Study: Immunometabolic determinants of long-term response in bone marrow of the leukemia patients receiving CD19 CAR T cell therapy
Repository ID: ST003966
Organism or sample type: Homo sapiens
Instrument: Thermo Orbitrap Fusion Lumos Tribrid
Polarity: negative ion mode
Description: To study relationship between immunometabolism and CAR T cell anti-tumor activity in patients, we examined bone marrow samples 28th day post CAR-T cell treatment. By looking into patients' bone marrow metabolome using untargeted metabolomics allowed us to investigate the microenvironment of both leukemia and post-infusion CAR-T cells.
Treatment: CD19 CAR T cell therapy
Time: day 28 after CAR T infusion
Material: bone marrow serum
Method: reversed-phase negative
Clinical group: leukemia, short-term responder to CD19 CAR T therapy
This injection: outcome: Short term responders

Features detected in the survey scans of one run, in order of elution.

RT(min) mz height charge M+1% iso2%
12.91 492.9932 8.1e5 - - -
12.91 452.9810 8.1e5 - - -
12.91 689.0262 8.1e5 - - -
12.91 717.0205 7.8e5 - - -
12.91 697.0123 7.8e5 - - -
12.91 643.0037 7.7e5 - - -
12.91 562.9959 7.7e5 - - -
12.91 729.0175 7.7e5 - - -
12.91 709.0339 7.6e5 - - -
12.91 681.0384 7.6e5 - - -
12.91 715.0362 7.5e5 - - -
12.91 663.0108 7.5e5 - - -
12.91 450.9840 7.5e5 - - -
12.91 472.9867 7.3e5 - - -
12.91 725.0418 7.1e5 - - -
12.91 476.9804 6.9e5 - - -
12.91 479.2838 6.8e5 - - -
12.91 551.0157 6.8e5 - - -
12.91 600.9934 6.8e5 - - -
12.91 599.0160 6.6e5 - - -
12.91 581.0255 6.5e5 - - -
12.91 460.9871 6.5e5 - - -
12.91 741.0399 6.4e5 - - -
12.91 605.0272 6.2e5 - - -
12.91 412.9869 6.2e5 - - -
12.91 685.0131 6.1e5 - - -
12.91 856.6074 6.1e5 - - -
12.91 474.9839 6.0e5 - - -
12.91 542.9903 5.9e5 - - -
12.91 574.9964 5.9e5 - - -
12.91 731.0366 5.9e5 - - -
12.91 609.0001 5.8e5 - - -
12.91 534.9842 5.7e5 - - -
12.91 584.9989 5.6e5 - - -
12.91 631.0418 5.6e5 - - -
12.91 641.0266 5.6e5 - - -
12.91 462.9843 5.5e5 - - -
12.91 390.9826 5.4e5 - - -
12.91 621.0001 5.4e5 - - -
12.91 498.9836 5.3e5 - - -
12.91 154.9926 5.3e5 - - -
12.91 569.0047 5.1e5 - - -
12.91 593.0257 5.0e5 - - -
12.91 556.9867 4.8e5 - - -
12.91 738.5086 4.6e5 - - -
12.91 236.9959 4.3e5 - - -
12.91 488.9798 3.9e5 - - -
12.92 550.9963 1.5e6 - - -
12.92 248.9605 1.2e6 - - -
12.92 529.0121 1.1e6 - - -
12.92 484.9873 1.0e6 - - -
12.92 632.9997 1.0e6 - - -
12.92 669.0181 9.7e5 - - -
12.92 194.9884 8.7e5 - - -
12.92 593.0065 8.7e5 - - -
12.92 316.9481 7.9e5 - - -
12.92 368.9788 7.8e5 - - -
12.92 365.1403 7.5e5 - - -
12.92 695.0177 7.2e5 - - -
12.92 496.9874 7.1e5 - - -
12.92 568.9861 6.4e5 - - -
12.92 244.9851 6.4e5 - - -
12.92 588.9938 6.3e5 - - -
12.92 610.9966 5.6e5 - - -
12.92 687.0333 4.9e5 - - -
12.92 412.9673 4.6e5 - - -
12.92 591.0290 4.2e5 - - -
12.93 870.5485 7.5e5 - - -
12.93 384.9352 5.6e5 - - -
12.93 180.9731 5.0e5 - - -
12.93 208.9843 3.9e5 - - -
12.96 260.9162 1.0e6 - - -
12.97 408.8473 1.4e6 - - -
12.97 410.8431 1.3e6 - - -
12.97 390.8420 1.1e6 - - -
12.97 626.7620 1.1e6 1 58 -
12.97 330.8308 6.9e5 - - -
12.97 625.7641 5.7e5 - - -
12.97 145.9236 5.6e5 - - -
12.97 133.9236 4.8e5 - - -
12.97 412.8398 3.9e5 - - -
12.97 113.9262 3.7e5 - - -
12.97 1269.4334 2.6e5 - - -
12.98 409.8453 1.3e6 - - -
12.98 556.7778 1.2e6 - - -
12.98 296.8699 1.2e6 - - -
12.98 331.8288 1.1e6 - - -
12.98 483.7755 1.1e6 - - -
12.98 706.7051 1.0e6 - - -
12.98 346.8497 8.5e5 - - -
12.98 557.7760 7.9e5 - - -
12.98 150.9344 7.9e5 - - -
12.98 333.8251 7.7e5 - - -
12.98 705.7072 7.0e5 - - -
12.98 250.8642 6.8e5 - - -
12.98 411.8412 4.7e5 - - -
12.98 196.9218 4.6e5 - - -
12.98 678.7098 3.9e5 - - -
12.98 680.7057 3.6e5 - - -
12.98 130.9397 3.6e5 - - -
